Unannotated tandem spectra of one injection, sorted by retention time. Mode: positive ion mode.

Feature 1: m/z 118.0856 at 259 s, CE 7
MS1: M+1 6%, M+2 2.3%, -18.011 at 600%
118.0856: 100
103.0541: 2

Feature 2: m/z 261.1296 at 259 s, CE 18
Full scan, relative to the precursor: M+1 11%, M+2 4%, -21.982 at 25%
261.1299: 100
233.1176: 1
227.1105: 1
217.1249: 1
203.1079: 4
189.1255: 1
185.8802: 1
175.1104: 1
158.0577: 2
156.0897: 2
151.0618: 1
150.1044: 3
145.0665: 3
144.1021: 1
121.0639: 1
116.0593: 1

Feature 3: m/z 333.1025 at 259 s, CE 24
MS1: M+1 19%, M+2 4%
333.1019: 100
314.1258: 2
277.0515: 2
231.0495: 2
230.0441: 51
176.0201: 2
145.0453: 2
120.0794: 2

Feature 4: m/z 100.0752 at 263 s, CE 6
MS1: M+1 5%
100.1325: 1
100.1121: 1
100.0750: 100

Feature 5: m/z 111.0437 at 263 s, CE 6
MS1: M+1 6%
111.0809: 11
111.0440: 100

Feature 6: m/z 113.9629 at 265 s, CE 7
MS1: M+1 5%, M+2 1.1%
114.1265: 4
114.0908: 100
114.0647: 13
113.9626: 26
113.1072: 6
113.0568: 2
113.0380: 2
112.9935: 1
112.9675: 1

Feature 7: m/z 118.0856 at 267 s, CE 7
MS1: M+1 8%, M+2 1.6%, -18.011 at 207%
118.0857: 100
103.0530: 1

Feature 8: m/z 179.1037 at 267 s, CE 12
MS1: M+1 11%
179.1031: 100
163.0753: 21
161.0578: 13
160.0339: 9
144.0353: 4
138.0961: 10
138.0631: 10
135.0839: 5
123.0670: 18
123.0437: 12
122.9590: 10
122.0569: 22
121.0226: 47
119.9879: 12
119.0476: 24
118.9829: 17
117.0583: 6
113.9695: 19

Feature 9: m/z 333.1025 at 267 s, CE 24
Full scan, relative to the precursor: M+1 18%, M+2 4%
333.1021: 100
259.0829: 2
232.0923: 2
231.0525: 2
230.0450: 46
201.0596: 2
156.0154: 2
127.0764: 2
111.0221: 2

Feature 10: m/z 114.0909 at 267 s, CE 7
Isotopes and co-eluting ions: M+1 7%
114.1254: 3
114.0909: 100
114.0663: 1
113.9625: 3
113.0569: 1

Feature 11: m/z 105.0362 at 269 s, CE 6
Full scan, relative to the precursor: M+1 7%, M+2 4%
105.0359: 100
103.0530: 9

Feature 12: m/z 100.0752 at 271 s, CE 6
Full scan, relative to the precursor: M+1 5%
100.1395: 1
100.1112: 5
100.0746: 100

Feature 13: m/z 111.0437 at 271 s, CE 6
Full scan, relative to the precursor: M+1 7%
111.0803: 7
111.0438: 100
110.0586: 3
110.0337: 2

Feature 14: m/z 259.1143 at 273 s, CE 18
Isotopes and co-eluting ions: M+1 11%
259.1145: 100
241.1181: 3
226.0383: 2
215.1026: 1
211.0358: 1
203.0286: 2
202.1165: 1
200.0672: 2
200.0276: 1
198.9996: 3
183.1031: 1
183.0676: 2
179.9921: 2
174.1006: 3
172.0729: 2
167.1428: 1
167.1022: 2
161.1290: 2
158.9701: 4
149.1294: 2
144.9605: 2
142.9974: 2
142.1191: 1
142.0408: 2
140.9595: 5
138.0876: 1
132.0899: 1
128.0681: 1
123.1144: 2
122.9857: 1
119.0474: 1
116.0720: 1
115.0938: 1
114.0883: 2
105.0708: 2
100.0733: 2

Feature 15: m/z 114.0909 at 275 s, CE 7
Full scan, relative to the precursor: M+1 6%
114.1497: 2
114.1309: 3
114.0913: 100

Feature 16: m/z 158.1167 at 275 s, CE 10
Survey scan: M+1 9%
158.1166: 100
113.0566: 1
112.1123: 1
102.0543: 1

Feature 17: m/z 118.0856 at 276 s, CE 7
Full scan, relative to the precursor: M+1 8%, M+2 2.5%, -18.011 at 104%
118.0851: 100
103.0532: 2

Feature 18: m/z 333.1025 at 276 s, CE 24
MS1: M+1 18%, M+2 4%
333.1031: 100
244.0581: 1
243.0528: 2
237.0640: 2
235.7673: 1
231.0495: 3
230.0449: 37
211.0471: 2
184.0358: 2
176.0202: 1
172.0550: 1
116.0723: 2
115.0540: 2
101.0583: 2

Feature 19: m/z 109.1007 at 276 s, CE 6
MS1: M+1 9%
109.1005: 100
109.0638: 3
108.0778: 1

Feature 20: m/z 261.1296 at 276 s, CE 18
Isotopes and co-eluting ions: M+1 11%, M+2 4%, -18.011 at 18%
261.1295: 100
259.1092: 1
232.1292: 1
229.1055: 4
217.9262: 2
217.1185: 3
203.1078: 4
195.0206: 5
189.9340: 2
188.1535: 2
185.0500: 2
184.0889: 1
183.9952: 3
179.1384: 1
175.0735: 4
173.1355: 2
173.0244: 1
169.0618: 3
161.0932: 1
145.1297: 1
144.0730: 1
142.1257: 1
142.0660: 1
130.9755: 2
123.1171: 2
122.1106: 2
115.9777: 1
115.0539: 5
107.0831: 1
105.0676: 3

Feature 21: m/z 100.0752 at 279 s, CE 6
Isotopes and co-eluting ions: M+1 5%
100.1071: 1
100.0749: 100
100.0379: 2

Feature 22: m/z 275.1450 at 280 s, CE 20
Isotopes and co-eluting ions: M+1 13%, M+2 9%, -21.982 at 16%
275.1451: 100
259.1315: 1
243.1016: 1
235.1850: 1
233.1519: 1
229.1778: 1
223.0977: 1
219.0432: 1
217.1041: 1
200.9255: 1
197.0587: 1
195.0700: 1
185.1355: 1
176.1257: 1
173.1331: 1
160.0861: 1
158.9700: 1
149.1287: 2
145.1009: 2
141.0667: 1
136.0373: 1
113.9766: 1
113.1124: 1
109.1035: 1

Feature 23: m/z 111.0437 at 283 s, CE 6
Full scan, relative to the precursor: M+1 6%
111.0792: 12
111.0438: 100
110.1025: 2
110.0586: 1

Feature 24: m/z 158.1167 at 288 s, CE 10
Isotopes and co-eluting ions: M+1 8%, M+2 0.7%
158.1166: 100
114.9827: 1
112.1112: 4

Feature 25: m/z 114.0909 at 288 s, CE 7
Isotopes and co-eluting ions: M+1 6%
114.0906: 100
114.0376: 1
113.9620: 4
113.0565: 1

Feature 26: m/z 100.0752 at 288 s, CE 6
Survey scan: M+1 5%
100.1097: 3
100.0753: 100

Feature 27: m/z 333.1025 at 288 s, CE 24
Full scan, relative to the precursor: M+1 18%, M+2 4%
333.1028: 100
279.0428: 1
243.0502: 2
231.0494: 4
230.0445: 42
218.0651: 2
216.0997: 1
198.9261: 2
184.0354: 1
179.0597: 1
178.0927: 2
171.0256: 2
149.1286: 1
127.0745: 2
125.0182: 2
124.1093: 2

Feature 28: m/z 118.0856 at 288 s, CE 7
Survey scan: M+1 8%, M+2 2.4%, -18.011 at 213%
118.0854: 100
101.0178: 3

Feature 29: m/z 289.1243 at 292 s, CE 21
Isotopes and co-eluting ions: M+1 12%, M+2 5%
289.1238: 100
272.2605: 7
272.1574: 2
257.1843: 6
235.0886: 5
234.2511: 2
229.0831: 7
226.1407: 4
223.8682: 2
208.9531: 4
205.1580: 3
197.1321: 4
191.9396: 5
191.1093: 2
187.1117: 5
186.0561: 2
174.1347: 3
173.0381: 2
172.0317: 5
172.0180: 2
171.9773: 5
167.0636: 8
166.0856: 3
165.0849: 10
144.9937: 2
135.1147: 6
130.9785: 3
128.0769: 2
125.0964: 3
124.1086: 4
123.1163: 4
123.0789: 7
123.0399: 6
115.0229: 4
102.0901: 4
100.0733: 7

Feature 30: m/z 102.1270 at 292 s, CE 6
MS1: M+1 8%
102.1270: 100
102.0892: 3
101.0757: 2
101.0161: 1

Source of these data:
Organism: Homo sapiens
Mass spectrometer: Agilent 6550 QTOF
Sample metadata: method: RPLC positive mode; material: follicular fluid; fertility status: Control; sample source: Follicular fluid
Dataset: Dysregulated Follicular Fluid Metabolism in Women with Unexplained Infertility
